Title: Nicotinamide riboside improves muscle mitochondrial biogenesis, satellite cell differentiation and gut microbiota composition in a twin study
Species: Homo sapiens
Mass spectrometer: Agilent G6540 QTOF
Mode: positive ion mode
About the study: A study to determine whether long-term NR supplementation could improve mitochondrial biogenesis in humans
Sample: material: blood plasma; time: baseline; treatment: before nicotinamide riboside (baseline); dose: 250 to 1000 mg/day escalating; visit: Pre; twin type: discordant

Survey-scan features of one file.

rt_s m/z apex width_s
679 172.133 4.4e2 10
679 170.153 4.4e2 5
679 335.280 4.1e2 10
679 174.127 4.0e2 2
680 322.285 1.2e3 26
680 351.330 1.1e3 30
680 378.329 7.7e2 8
680 372.274 6.5e2 9
680 213.144 6.5e2 12
680 306.279 5.7e2 7
680 422.352 4.6e2 9
680 272.255 4.3e2 3
680 392.341 3.9e2 10
680 110.059 3.8e2 10
681 193.143 7.4e2 10
681 257.221 7.2e2 4
681 164.143 5.2e2 9
681 432.285 4.0e2 9
681 147.090 3.9e2 7
681 149.023 3.9e2 15
681 107.070 3.8e2 23
681 227.172 2.0e3 29
681 378.325 9.6e2 20
681 672.525 6.8e2 38
681 440.385 4.6e2 5
681 786.201 4.0e2 20
681 349.296 3.9e2 7
682 309.297 8.2e2 18
682 228.229 5.9e2 4
682 123.055 5.8e2 12
682 181.170 4.6e2 23
682 223.217 4.4e2 10
683 352.324 6.9e2 8
683 396.359 6.6e2 13
683 394.164 4.8e2 4
683 396.330 4.6e2 6
683 199.129 1.2e3 13
683 251.158 7.1e2 2
683 406.202 5.5e2 20
684 152.118 5.4e2 10
684 410.348 5.4e2 10
684 325.202 6.1e2 18
684 365.349 5.8e2 4
684 209.160 4.9e2 8
684 344.232 4.7e2 9
684 143.154 4.6e2 8
684 167.153 4.5e2 24
684 111.091 4.4e2 5
684 297.244 4.4e2 9
684 209.199 4.3e2 8
685 206.190 7.8e2 7
685 673.529 4.1e2 7
686 300.201 7.2e2 4
686 251.155 5.9e2 3
686 462.319 5.4e2 7
686 408.327 5.4e2 6
686 294.205 5.1e2 9
686 758.564 4.3e2 7
686 732.544 4.3e2 12
686 318.026 5.5e2 7
686 394.315 4.6e2 14
686 280.240 4.2e2 5
686 288.253 4.0e2 12
687 234.099 6.7e2 5
687 245.195 6.7e2 21
687 454.370 5.7e2 4
687 659.513 5.6e2 31
687 760.581 5.2e2 23
687 408.333 5.0e2 6
687 452.358 4.4e2 5
687 157.169 4.3e2 18
687 150.075 3.9e2 12
687 225.156 3.8e2 4
687 125.071 3.8e2 3
687 394.168 6.7e2 5
687 147.054 4.8e2 19
687 167.114 3.8e2 5
688 209.165 8.8e2 11
688 200.164 7.3e2 7
688 62.929 6.8e2 17
688 319.285 6.7e2 18
688 227.213 4.3e2 6
688 466.374 4.0e2 23
689 256.174 5.2e2 4
689 369.348 4.3e2 20
689 437.374 3.8e2 4
689 172.169 6.6e2 4
689 244.263 6.2e2 10
689 309.226 4.9e2 17
689 166.121 4.1e2 3
689 208.170 3.8e2 5
690 133.077 6.4e2 12
690 126.110 5.6e2 7
690 250.183 5.5e2 6
690 172.097 4.2e2 8
690 185.166 3.8e2 4
690 125.090 1.1e3 4
690 277.198 6.1e2 4
690 313.330 5.5e2 14
690 211.142 4.4e2 4
690 484.406 3.9e2 6
691 396.353 5.5e2 10
691 206.191 5.4e2 18
692 243.134 7.7e2 7
692 169.085 4.5e2 8
692 225.126 4.1e2 10
692 385.349 8.3e2 7
692 528.440 4.5e2 5
692 182.137 4.0e2 3
692 356.077 4.0e2 23
693 337.324 7.6e2 11
693 629.500 4.9e2 7
693 358.367 4.8e2 8
693 452.355 3.9e2 4
694 137.071 8.4e2 12
694 585.478 6.5e2 9
694 343.294 6.2e2 5
694 407.338 4.1e2 6
694 196.149 3.7e2 7
694 358.096 7.6e2 6
694 429.342 6.9e2 17
694 392.288 5.6e2 13
694 251.153 4.8e2 7
694 225.194 4.0e2 5
695 199.129 1.4e3 12
695 498.399 5.7e2 9
695 542.428 4.0e2 18
695 453.348 4.0e2 4
695 169.130 3.8e2 6
696 237.232 8.7e2 23
696 152.117 6.5e2 13
696 924.014 5.6e2 16
696 142.122 5.1e2 16
696 711.213 4.1e2 9
697 213.196 6.2e2 33
697 228.230 4.9e2 4
697 174.128 4.2e2 3
697 395.167 3.9e2 11
697 356.314 6.1e2 6
697 365.344 5.5e2 16
697 323.288 4.3e2 7
698 121.088 5.7e2 12
698 209.201 4.0e2 7
698 367.374 3.8e2 12
698 337.329 7.2e2 6
698 352.320 4.7e2 5
699 358.092 1.0e3 27
699 139.050 1.0e3 30
699 283.176 6.9e2 6
699 251.157 5.4e2 6
699 364.305 4.8e2 12
699 74.096 4.7e2 6
700 226.122 5.4e2 18
700 255.208 4.1e2 6
700 394.165 9.7e2 16
700 272.258 6.6e2 10
700 211.169 6.0e2 15
700 396.359 5.2e2 5
700 290.287 4.3e2 5
700 343.299 4.3e2 6
700 616.485 4.0e2 17
701 242.222 1.1e3 16
701 313.331 5.3e2 13
701 256.229 4.7e2 23
701 256.176 4.6e2 11
701 452.353 4.6e2 4
701 294.257 4.2e2 5
701 178.159 8.0e2 15
701 453.346 4.8e2 7
701 268.226 4.7e2 12
701 157.170 4.5e2 9
701 563.467 3.9e2 16
701 116.071 3.8e2 4
702 164.143 6.1e2 17
702 230.176 5.8e2 26
702 318.024 5.4e2 8
702 123.055 4.6e2 21
702 198.185 4.4e2 26
702 228.159 4.4e2 4
702 255.203 4.3e2 6
702 349.295 4.2e2 7
702 703.540 4.0e2 37
703 214.181 9.1e2 29
703 746.563 5.2e2 15
703 306.276 4.5e2 5
703 172.133 4.4e2 9
703 716.549 3.7e2 13
703 213.142 8.6e2 3
703 150.076 6.5e2 7
704 227.172 1.8e3 7
704 378.329 7.7e2 5
704 251.185 7.2e2 35
704 676.681 4.7e2 13
704 235.132 4.4e2 4
704 396.331 3.9e2 12
705 226.182 1.4e3 7
705 193.142 7.1e2 21
705 110.060 5.8e2 4
705 112.039 4.7e2 18
705 305.268 4.4e2 15
